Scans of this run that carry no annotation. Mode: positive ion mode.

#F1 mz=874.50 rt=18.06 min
[501.241:8]
[518.302:11]
[520.308:8]
[534.305:4]
[544.336:30]
[545.345:8]
[560.314:100]
[561.313:26]
[562.315:13]
[854.500:5]
[858.479:4]
[860.502:6]
[864.591:5]
[872.545:5]

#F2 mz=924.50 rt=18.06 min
[504.345:9]
[518.297:13]
[520.318:15]
[521.321:7]
[544.332:29]
[545.345:8]
[560.314:100]
[561.313:30]
[562.317:12]
[900.571:6]
[901.540:8]
[908.493:6]
[908.600:7]
[909.279:6]
[909.470:6]
[913.008:9]
[914.021:10]
[915.992:8]
[916.608:8]
[917.989:9]
[921.527:9]
[921.990:7]

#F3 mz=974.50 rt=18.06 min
[480.347:10]
[482.364:8]
[501.239:7]
[502.325:5]
[504.356:5]
[518.299:16]
[520.316:28]
[521.316:7]
[522.360:24]
[523.355:7]
[544.339:41]
[545.341:14]
[560.314:100]
[561.320:30]
[562.320:16]
[563.321:5]
[959.666:7]
[961.711:9]
[962.719:6]
[963.707:5]
[971.539:5]
[972.655:9]

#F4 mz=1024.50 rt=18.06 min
[480.353:7]
[482.375:9]
[504.348:6]
[518.301:14]
[520.319:16]
[521.322:8]
[522.359:83]
[523.366:27]
[524.362:8]
[544.342:32]
[545.344:10]
[560.317:100]
[561.320:33]
[562.310:16]
[625.455:7]
[1001.698:88]
[1002.705:68]
[1003.713:81]
[1004.722:39]
[1005.729:13]
[1017.687:18]
[1018.707:14]

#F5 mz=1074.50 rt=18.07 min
[518.299:6]
[520.320:7]
[522.345:5]
[544.336:26]
[545.340:9]
[560.313:100]
[561.315:34]
[562.306:17]
[1052.666:4]
[1053.671:5]
[1055.656:7]
[1056.647:7]
[1060.673:6]
[1065.686:86]
[1066.688:57]
[1067.682:21]
[1068.718:6]
[1069.647:7]

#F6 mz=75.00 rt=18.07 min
[51.023:7]
[53.001:19]
[53.038:13]
[56.049:7]
[57.064:6]
[59.049:100]
[60.045:11]
[60.082:8]
[60.866:5]
[61.033:10]
[65.040:9]
[69.043:34]
[70.064:12]
[72.078:8]
[73.063:6]

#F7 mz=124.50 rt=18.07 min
[58.064:66]
[59.048:38]
[59.072:16]
[60.048:7]
[65.037:29]
[69.071:8]
[70.065:7]
[72.079:17]
[73.064:26]
[77.037:15]
[79.052:10]
[91.054:15]
[93.057:15]
[106.061:7]
[107.074:9]
[108.080:16]
[114.089:16]
[118.085:100]
[119.087:24]
[121.028:19]
[121.084:12]
[122.094:16]

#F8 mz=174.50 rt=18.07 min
[73.064:17]
[91.053:14]
[93.066:13]
[115.053:15]
[117.067:13]
[131.079:17]
[135.043:41]
[135.098:23]
[149.023:66]
[149.114:22]
[150.025:16]
[150.093:13]
[158.099:18]
[158.153:100]
[159.093:21]
[159.155:13]
[163.033:17]
[163.119:28]
[164.139:26]
[167.079:14]
[170.094:21]
[172.113:20]

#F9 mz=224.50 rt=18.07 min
[91.055:13]
[95.086:13]
[129.072:12]
[133.101:12]
[141.003:15]
[143.085:14]
[145.103:14]
[149.025:69]
[158.028:13]
[159.066:35]
[165.056:16]
[177.055:15]
[203.146:12]
[205.160:100]
[206.164:17]
[207.171:16]
[211.208:17]
[217.109:29]
[219.174:24]
[220.183:26]
[221.188:12]
[222.117:22]

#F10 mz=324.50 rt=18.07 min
[69.070:12]
[88.076:18]
[91.055:29]
[106.086:38]
[107.086:13]
[112.895:14]
[119.086:18]
[145.101:12]
[147.080:100]
[148.080:14]
[151.101:16]
[212.238:22]
[255.234:32]
[279.238:16]
[291.250:14]
[295.231:16]
[301.205:15]
[304.302:88]
[305.301:20]
[307.265:14]
[312.329:15]
[316.288:89]

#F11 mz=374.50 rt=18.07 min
[147.075:28]
[149.021:100]
[195.122:19]
[219.099:16]
[266.998:20]
[279.232:26]
[301.174:15]
[335.293:18]
[341.094:29]
[345.249:18]
[351.189:16]
[354.241:35]
[355.065:44]
[355.118:16]
[356.069:18]
[358.213:16]
[360.236:21]
[363.219:32]
[363.312:23]
[365.285:25]
[371.103:20]
[372.350:18]

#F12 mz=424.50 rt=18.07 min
[85.029:14]
[177.128:24]
[207.035:13]
[266.285:51]
[269.188:13]
[279.232:40]
[284.296:20]
[297.224:16]
[319.283:16]
[367.303:25]
[377.284:27]
[395.298:100]
[396.299:23]
[397.301:13]
[401.286:13]
[410.304:13]
[411.298:16]
[413.308:57]
[414.308:24]
[420.290:23]
[421.294:15]
[422.266:14]

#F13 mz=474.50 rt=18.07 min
[86.095:22]
[104.105:92]
[105.108:9]
[125.000:34]
[166.063:18]
[181.026:29]
[184.074:100]
[185.074:8]
[240.101:30]
[339.290:28]
[340.296:8]
[341.021:11]
[363.313:32]
[364.312:8]
[380.335:13]
[401.267:18]
[445.118:15]
[446.121:7]
[462.296:13]
[463.302:10]
[467.282:7]
[469.278:7]

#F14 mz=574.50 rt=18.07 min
[104.105:18]
[501.239:47]
[502.242:20]
[503.242:8]
[522.357:14]
[523.360:5]
[560.312:99]
[561.318:100]
[562.315:33]
[563.204:4]
[563.319:10]

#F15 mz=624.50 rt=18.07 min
[221.085:10]
[227.200:16]
[355.070:33]
[356.074:15]
[357.065:10]
[485.262:11]
[501.241:21]
[522.357:11]
[544.338:39]
[545.337:15]
[560.312:100]
[561.313:36]
[562.310:18]
[610.186:48]
[611.183:26]
[612.185:21]
[616.177:23]
[617.187:9]
[618.273:15]
[620.276:10]
[621.359:30]
[622.382:10]

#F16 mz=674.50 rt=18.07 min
[184.072:12]
[227.198:13]
[341.018:16]
[429.088:17]
[430.081:15]
[501.239:12]
[518.303:14]
[520.313:15]
[522.345:18]
[544.335:14]
[560.309:100]
[561.315:26]
[562.308:11]
[616.185:17]
[617.201:12]
[653.412:12]
[660.482:41]
[661.498:18]
[665.387:70]
[666.386:38]
[667.388:16]
[671.462:19]

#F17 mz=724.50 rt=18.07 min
[184.075:13]
[227.204:6]
[501.244:10]
[502.257:9]
[518.302:10]
[520.311:8]
[544.340:15]
[560.316:100]
[561.314:29]
[562.319:13]
[618.257:6]
[701.563:9]
[702.565:7]
[704.515:40]
[705.539:18]
[706.519:7]
[709.415:49]
[710.172:6]
[710.418:17]
[711.423:12]
[715.489:13]
[717.472:7]

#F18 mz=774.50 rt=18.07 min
[501.239:12]
[504.336:8]
[518.297:23]
[520.316:13]
[522.350:7]
[544.339:18]
[545.345:10]
[560.311:100]
[561.317:27]
[752.471:9]
[753.437:60]
[754.443:19]
[755.448:8]
[756.411:7]
[758.218:15]
[759.232:17]
[759.508:11]
[760.220:12]
[761.216:11]
[761.387:7]
[769.481:15]
[770.481:6]

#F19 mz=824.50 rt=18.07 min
[459.226:6]
[485.267:6]
[501.237:16]
[502.323:6]
[504.329:11]
[518.302:24]
[519.299:16]
[520.313:19]
[544.340:45]
[545.344:7]
[560.312:100]
[561.315:28]
[562.304:16]
[800.583:8]
[803.520:7]
[804.566:24]
[805.595:10]
[807.496:6]
[813.498:10]
[815.514:7]
[820.580:8]
[821.560:12]

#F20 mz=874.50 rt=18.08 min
[104.105:4]
[501.236:7]
[518.300:11]
[519.182:5]
[520.314:9]
[522.350:7]
[544.338:39]
[545.340:10]
[560.311:100]
[561.313:31]
[562.312:11]
[854.487:6]
[858.026:5]
[858.577:6]
[864.575:6]
[865.582:4]
[867.501:6]
[868.541:4]

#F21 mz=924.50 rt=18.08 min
[501.236:10]
[502.330:6]
[504.341:7]
[518.301:15]
[519.305:5]
[520.320:16]
[522.356:9]
[544.338:27]
[545.338:5]
[560.315:100]
[561.315:37]
[562.316:13]
[902.011:5]
[906.207:4]
[908.282:4]
[909.493:9]
[914.031:5]
[916.016:7]
[918.004:5]
[920.595:7]
[921.517:7]
[922.617:5]

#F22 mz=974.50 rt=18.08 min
[480.351:9]
[482.362:6]
[501.248:8]
[502.329:7]
[518.306:15]
[519.310:5]
[520.314:18]
[521.321:7]
[522.355:28]
[523.360:7]
[544.340:37]
[545.341:11]
[560.316:100]
[561.317:39]
[562.316:12]
[951.470:5]
[959.665:15]
[960.579:5]
[961.715:9]
[962.706:6]
[963.717:7]
[972.649:19]

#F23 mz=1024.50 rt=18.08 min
[480.353:9]
[482.365:8]
[518.303:14]
[519.311:6]
[520.320:18]
[522.359:86]
[523.365:31]
[544.340:27]
[545.342:8]
[560.316:100]
[561.316:35]
[562.317:12]
[563.320:6]
[1001.695:97]
[1002.691:65]
[1003.717:85]
[1004.705:48]
[1005.718:12]
[1017.683:19]
[1018.708:13]
[1019.708:6]
[1020.694:6]

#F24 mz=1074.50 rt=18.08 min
[501.233:4]
[518.298:10]
[520.309:8]
[522.355:4]
[544.332:25]
[545.336:7]
[560.311:92]
[561.313:28]
[562.314:16]
[1052.616:7]
[1055.651:11]
[1056.644:8]
[1061.633:8]
[1064.611:7]
[1065.682:100]
[1066.690:74]
[1067.694:36]
[1068.687:9]
[1069.648:6]

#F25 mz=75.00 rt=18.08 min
[53.001:17]
[53.038:7]
[59.048:100]
[60.046:6]
[61.030:12]
[65.036:4]
[69.044:26]
[70.065:5]
[72.078:5]
[73.066:4]

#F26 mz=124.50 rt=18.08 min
[55.052:11]
[58.064:47]
[59.048:40]
[59.070:24]
[65.038:23]
[69.068:8]
[72.080:13]
[73.064:25]
[77.038:11]
[79.053:8]
[91.054:15]
[93.057:13]
[100.075:9]
[103.047:7]
[106.070:9]
[107.062:14]
[108.077:9]
[114.088:11]
[118.085:100]
[119.083:15]
[121.025:16]
[122.096:13]

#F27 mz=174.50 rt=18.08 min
[55.054:15]
[59.049:22]
[73.065:22]
[79.055:17]
[91.054:14]
[107.078:13]
[115.057:16]
[117.062:16]
[130.067:13]
[135.046:31]
[135.102:25]
[149.025:69]
[153.112:16]
[156.087:17]
[157.088:18]
[158.098:18]
[158.156:100]
[161.102:18]
[162.119:23]
[163.040:20]
[165.065:23]
[170.097:16]

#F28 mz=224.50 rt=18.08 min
[57.070:15]
[73.065:12]
[93.071:14]
[119.086:14]
[129.071:14]
[141.001:12]
[149.025:64]
[155.074:13]
[157.101:13]
[159.067:26]
[165.055:16]
[177.058:17]
[189.121:12]
[203.144:15]
[204.144:16]
[205.160:100]
[206.162:15]
[207.176:15]
[217.111:15]
[219.177:23]
[220.185:32]
[222.115:12]

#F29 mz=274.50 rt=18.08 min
[149.023:100]
[150.027:10]
[205.087:5]
[253.217:6]
[256.301:11]
[270.317:11]

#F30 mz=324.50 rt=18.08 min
[88.075:11]
[91.053:15]
[106.086:35]
[111.114:10]
[112.894:11]
[119.087:13]
[147.080:100]
[148.082:10]
[212.236:18]
[255.231:26]
[279.230:13]
[291.253:12]
[303.239:15]
[304.299:86]
[305.303:30]
[307.244:12]
[314.350:13]
[315.277:11]
[316.284:66]
[317.119:10]
[317.288:26]
[321.228:10]

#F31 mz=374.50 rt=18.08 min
[129.054:16]
[133.085:19]
[147.076:24]
[149.022:100]
[219.103:16]
[266.997:20]
[293.231:15]
[321.245:20]
[341.094:20]
[351.191:26]
[353.223:20]
[354.236:35]
[354.343:18]
[355.071:32]
[355.318:19]
[363.251:17]
[363.310:36]
[365.273:19]
[366.260:21]
[367.238:16]
[371.100:17]
[371.299:17]

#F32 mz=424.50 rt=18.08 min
[85.028:15]
[177.126:21]
[266.287:40]
[269.192:13]
[279.234:52]
[284.301:13]
[295.113:12]
[297.232:18]
[319.282:12]
[367.298:19]
[377.291:22]
[389.285:12]
[395.297:100]
[396.297:38]
[400.339:14]
[401.280:15]
[407.328:15]
[410.303:19]
[413.304:57]
[420.291:20]
[421.292:14]
[422.307:13]

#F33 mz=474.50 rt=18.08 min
[86.097:21]
[104.108:85]
[105.111:9]
[125.001:36]
[166.064:20]
[181.028:32]
[184.075:100]
[185.077:10]
[240.102:36]
[279.236:5]
[339.292:25]
[340.296:7]
[341.018:14]
[363.313:25]
[364.316:6]
[380.342:8]
[401.268:19]
[429.091:9]
[445.121:13]
[462.302:13]
[463.314:7]
[467.280:7]

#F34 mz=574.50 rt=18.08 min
[104.106:18]
[501.237:53]
[502.241:20]
[503.239:9]
[522.352:11]
[560.309:98]
[561.315:100]
[562.312:73]
[563.205:5]
[563.318:10]

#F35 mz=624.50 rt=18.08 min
[104.105:8]
[227.201:17]
[355.073:26]
[356.072:9]
[485.263:10]
[501.237:20]
[520.314:8]
[522.355:8]
[544.337:33]
[545.341:12]
[560.312:100]
[561.320:31]
[562.317:15]
[610.190:38]
[611.187:25]
[612.183:24]
[613.181:10]
[616.177:22]
[616.464:11]
[617.192:8]
[618.272:17]
[621.362:24]

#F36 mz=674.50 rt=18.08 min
[184.077:13]
[227.201:19]
[429.092:23]
[485.270:12]
[501.244:14]
[518.308:20]
[520.320:23]
[522.358:16]
[544.343:24]
[560.316:100]
[561.310:20]
[562.315:13]
[616.173:26]
[651.404:14]
[658.410:13]
[660.487:69]
[661.489:32]
[665.389:93]
[666.401:31]
[667.396:19]
[668.422:14]
[671.456:43]

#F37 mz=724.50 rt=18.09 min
[184.075:22]
[227.200:11]
[501.238:11]
[520.319:13]
[544.329:9]
[560.311:100]
[561.317:29]
[562.316:10]
[701.393:11]
[701.560:16]
[702.568:8]
[704.515:47]
[705.523:17]
[708.168:14]
[709.407:76]
[710.423:28]
[711.432:11]
[712.442:9]
[713.428:10]
[714.089:10]
[715.472:14]
[716.494:11]

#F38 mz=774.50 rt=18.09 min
[501.240:16]
[502.329:11]
[518.300:24]
[520.324:20]
[522.354:11]
[544.341:22]
[545.342:10]
[560.318:100]
[561.318:31]
[562.321:12]
[751.470:11]
[753.448:53]
[754.446:33]
[758.231:24]
[759.226:20]
[759.504:11]
[760.218:14]
[763.255:9]
[765.434:9]
[769.443:10]
[769.496:10]
[770.355:9]

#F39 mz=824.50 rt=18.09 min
[501.234:10]
[518.293:21]
[519.184:6]
[520.318:24]
[522.353:9]
[544.337:24]
[545.340:11]
[560.314:100]
[561.315:33]
[562.318:16]
[803.424:6]
[804.397:9]
[804.569:27]
[805.543:8]
[807.550:9]
[811.367:7]
[813.512:12]
[815.484:11]
[816.436:6]
[817.446:6]
[820.571:19]
[821.576:16]

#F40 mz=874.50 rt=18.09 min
[501.243:10]
[502.328:6]
[518.307:13]
[520.315:14]
[522.348:7]
[544.345:34]
[545.352:8]
[560.317:100]
[561.319:35]
[562.316:17]
[563.338:7]
[852.489:5]
[855.520:5]
[856.555:7]
[857.479:6]
[861.468:6]
[864.582:6]
[865.602:10]
[868.048:5]
[868.432:7]
[871.535:5]
[872.502:5]

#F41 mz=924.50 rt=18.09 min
[480.344:5]
[501.230:8]
[502.323:6]
[504.339:5]
[518.304:19]
[519.188:5]
[520.309:19]
[521.317:7]
[522.350:9]
[544.340:23]
[545.344:9]
[560.314:100]
[561.313:36]
[562.314:19]
[563.207:6]
[563.324:7]
[627.540:5]
[903.497:6]
[906.287:7]
[908.278:5]
[908.607:5]
[909.497:5]

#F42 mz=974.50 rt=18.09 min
[480.340:10]
[482.361:8]
[501.246:8]
[504.346:7]
[518.300:20]
[520.313:18]
[521.326:7]
[522.359:32]
[523.370:6]
[544.342:36]
[545.337:9]
[560.313:100]
[561.316:33]
[562.316:12]
[563.309:4]
[950.553:6]
[959.673:7]
[960.634:5]
[961.698:11]
[962.530:7]
[963.709:6]
[972.660:13]

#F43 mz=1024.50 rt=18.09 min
[480.345:10]
[482.357:7]
[501.240:6]
[518.301:15]
[520.317:18]
[522.354:78]
[523.357:24]
[544.336:29]
[545.342:12]
[560.312:100]
[561.315:34]
[562.310:14]
[1001.693:92]
[1002.543:6]
[1002.697:50]
[1003.708:80]
[1004.567:6]
[1004.713:37]
[1005.700:15]
[1017.691:18]
[1018.692:9]
[1019.698:5]

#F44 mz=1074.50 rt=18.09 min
[501.243:5]
[504.340:4]
[518.302:11]
[520.320:14]
[522.355:8]
[544.342:28]
[545.345:7]
[560.316:100]
[561.322:34]
[562.316:14]
[1053.682:7]
[1054.688:7]
[1055.686:8]
[1056.556:4]
[1061.850:4]
[1065.692:82]
[1066.693:56]
[1067.705:20]
[1068.592:4]
[1068.694:7]
[1070.663:4]
[1072.639:4]

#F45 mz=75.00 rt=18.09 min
[50.014:5]
[51.022:9]
[53.002:20]
[53.037:8]
[58.988:11]
[59.049:100]
[60.048:10]
[61.034:15]
[69.046:26]
[72.044:6]
[72.081:8]

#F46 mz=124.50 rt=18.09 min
[55.056:8]
[58.066:66]
[59.049:34]
[59.073:11]
[65.039:33]
[72.083:17]
[73.065:21]
[77.041:16]
[79.053:9]
[91.055:12]
[93.057:17]
[107.075:9]
[108.082:11]
[109.066:10]
[114.092:11]
[117.069:18]
[118.088:100]
[119.092:16]
[120.084:14]
[121.032:15]
[121.083:15]
[122.099:14]

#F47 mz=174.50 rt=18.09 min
[59.050:18]
[73.066:21]
[91.056:19]
[102.092:18]
[115.056:15]
[117.066:12]
[120.085:12]
[130.064:13]
[135.046:40]
[135.101:19]
[143.076:12]
[149.026:54]
[149.124:15]
[153.067:15]
[157.088:18]
[158.155:100]
[159.160:13]
[162.116:23]
[163.042:24]
[163.124:17]
[171.103:13]
[171.151:18]

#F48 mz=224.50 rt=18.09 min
[57.070:20]
[69.071:18]
[93.070:24]
[129.071:22]
[141.001:23]
[149.025:85]
[155.078:20]
[159.066:28]
[165.055:24]
[177.055:16]
[189.120:17]
[204.141:28]
[205.160:100]
[206.163:19]
[207.168:19]
[209.151:18]
[214.092:18]
[217.112:22]
[219.178:20]
[220.186:41]
[221.177:20]
[222.116:23]

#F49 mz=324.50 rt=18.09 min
[88.075:16]
[98.985:14]
[106.086:29]
[119.086:15]
[145.104:18]
[147.080:95]
[173.138:15]
[212.235:16]
[255.232:30]
[279.231:14]
[281.240:15]
[295.229:16]
[299.216:16]
[304.301:100]
[305.307:30]
[307.252:18]
[309.188:17]
[316.287:81]
[317.291:23]
[318.296:16]
[320.274:14]
[321.250:20]

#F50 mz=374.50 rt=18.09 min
[129.053:23]
[133.095:18]
[147.071:21]
[149.023:100]
[167.034:19]
[177.112:16]
[219.099:16]
[267.001:19]
[279.233:18]
[336.326:18]
[354.236:43]
[354.335:23]
[355.077:48]
[356.074:16]
[356.295:18]
[359.314:14]
[362.236:14]
[363.250:14]
[363.313:31]
[371.102:27]
[371.234:19]
[372.111:14]

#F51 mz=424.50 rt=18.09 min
[85.029:14]
[133.091:12]
[177.127:17]
[185.119:14]
[266.287:34]
[267.287:12]
[279.232:66]
[280.238:13]
[284.295:17]
[367.306:18]
[377.296:18]
[391.311:13]
[395.298:100]
[396.301:25]
[407.342:20]
[408.342:14]
[410.313:26]
[412.326:13]
[413.309:51]
[414.311:18]
[415.313:14]
[420.293:14]

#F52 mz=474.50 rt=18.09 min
[86.098:21]
[104.108:82]
[105.111:9]
[125.000:36]
[166.063:21]
[181.026:34]
[184.074:100]
[185.075:12]
[240.100:33]
[339.291:27]
[340.293:6]
[341.018:13]
[363.314:24]
[364.314:6]
[380.335:7]
[401.269:16]
[429.090:8]
[445.123:13]
[447.339:6]
[461.305:7]
[462.296:12]
[463.319:6]

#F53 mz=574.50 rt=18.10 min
[104.107:23]
[501.238:57]
[502.241:20]
[503.243:9]
[522.355:12]
[560.309:100]
[561.314:69]
[562.314:68]
[563.208:6]
[563.314:14]

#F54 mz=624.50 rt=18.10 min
[227.201:19]
[355.071:31]
[356.073:11]
[485.265:10]
[501.241:21]
[520.316:10]
[544.340:33]
[560.315:100]
[561.316:29]
[562.322:12]
[600.432:10]
[601.440:12]
[610.190:52]
[611.180:31]
[612.185:28]
[613.188:11]
[616.185:22]
[616.460:17]
[617.180:9]
[618.278:14]
[620.269:11]
[621.362:25]

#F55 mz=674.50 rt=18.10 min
[227.201:12]
[341.017:16]
[429.091:19]
[430.097:11]
[518.304:16]
[520.319:11]
[522.348:13]
[544.343:19]
[545.341:15]
[560.315:100]
[561.316:18]
[562.314:14]
[616.185:15]
[652.399:13]
[660.498:56]
[661.491:17]
[665.387:94]
[666.394:14]
[666.491:11]
[667.503:12]
[671.454:21]
[672.474:13]

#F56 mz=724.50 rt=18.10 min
[133.087:9]
[184.075:11]
[227.200:11]
[501.235:17]
[518.300:13]
[522.340:10]
[544.335:11]
[560.310:100]
[561.314:34]
[562.318:21]
[701.557:13]
[702.560:10]
[704.517:49]
[705.520:15]
[707.437:10]
[709.409:64]
[710.416:29]
[715.416:8]
[715.486:12]
[716.502:13]
[718.383:10]
[720.374:9]

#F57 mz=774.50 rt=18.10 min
[501.236:7]
[518.302:16]
[520.326:14]
[544.337:21]
[560.308:100]
[561.311:34]
[562.311:20]
[634.252:10]
[752.466:11]
[753.440:51]
[754.446:18]
[755.445:12]
[757.423:8]
[758.234:24]
[759.231:15]
[759.506:10]
[760.203:8]
[761.217:7]
[763.436:7]
[768.126:7]
[769.474:14]
[770.451:7]

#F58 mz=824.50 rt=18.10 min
[355.076:9]
[501.244:15]
[518.297:26]
[519.306:9]
[520.313:17]
[521.317:13]
[522.322:10]
[544.336:23]
[545.347:10]
[560.315:100]
[561.313:42]
[562.306:16]
[584.534:10]
[803.550:8]
[804.578:25]
[805.559:15]
[807.548:7]
[810.530:7]
[812.525:7]
[813.693:7]
[820.565:24]
[821.554:11]

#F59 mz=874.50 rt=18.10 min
[501.242:11]
[502.326:7]
[518.307:14]
[519.177:7]
[520.320:8]
[522.367:6]
[544.344:33]
[545.353:6]
[560.317:100]
[561.317:32]
[562.315:15]
[563.315:6]
[602.508:4]
[853.483:7]
[855.430:5]
[856.556:6]
[864.590:11]
[872.464:5]

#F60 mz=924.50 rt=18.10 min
[501.243:9]
[502.324:7]
[518.306:17]
[520.319:14]
[544.341:21]
[545.345:10]
[560.313:100]
[561.312:33]
[562.305:12]
[563.313:6]
[690.376:6]
[905.523:9]
[906.261:8]
[906.514:8]
[908.626:7]
[909.532:7]
[911.587:7]
[916.008:9]
[917.987:12]
[919.445:12]
[919.995:8]
[921.997:13]

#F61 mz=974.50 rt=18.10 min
[480.345:8]
[482.359:9]
[501.247:7]
[504.345:5]
[518.304:18]
[519.303:9]
[520.305:13]
[521.318:5]
[522.359:39]
[523.362:10]
[544.338:32]
[545.346:11]
[560.315:100]
[561.316:34]
[562.316:16]
[959.657:7]
[960.693:6]
[961.707:11]
[962.691:5]
[963.696:10]
[970.414:6]
[972.647:8]

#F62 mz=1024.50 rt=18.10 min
[480.340:10]
[482.365:6]
[504.345:6]
[518.304:8]
[520.314:14]
[522.357:70]
[523.361:24]
[544.338:35]
[545.347:9]
[560.315:100]
[561.316:33]
[562.316:11]
[1001.701:76]
[1002.693:54]
[1003.712:57]
[1004.714:33]
[1005.713:14]
[1006.711:5]
[1014.637:6]
[1016.657:9]
[1017.697:17]
[1018.684:6]

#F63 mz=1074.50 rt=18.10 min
[501.234:5]
[518.294:9]
[520.318:7]
[544.338:21]
[545.345:12]
[560.313:100]
[561.318:34]
[562.314:14]
[1054.666:5]
[1055.196:7]
[1055.650:9]
[1056.621:6]
[1060.655:7]
[1062.767:5]
[1063.618:6]
[1065.689:95]
[1066.693:55]
[1067.698:24]
[1067.879:5]
[1068.589:6]
[1068.713:8]
[1070.653:8]

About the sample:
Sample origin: Homo sapiens
Instrument: TripleTOF 5600+
Sample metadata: clinical group: NASH with hepatocellular carcinoma; material: serum; method: SWATH positive mode
Data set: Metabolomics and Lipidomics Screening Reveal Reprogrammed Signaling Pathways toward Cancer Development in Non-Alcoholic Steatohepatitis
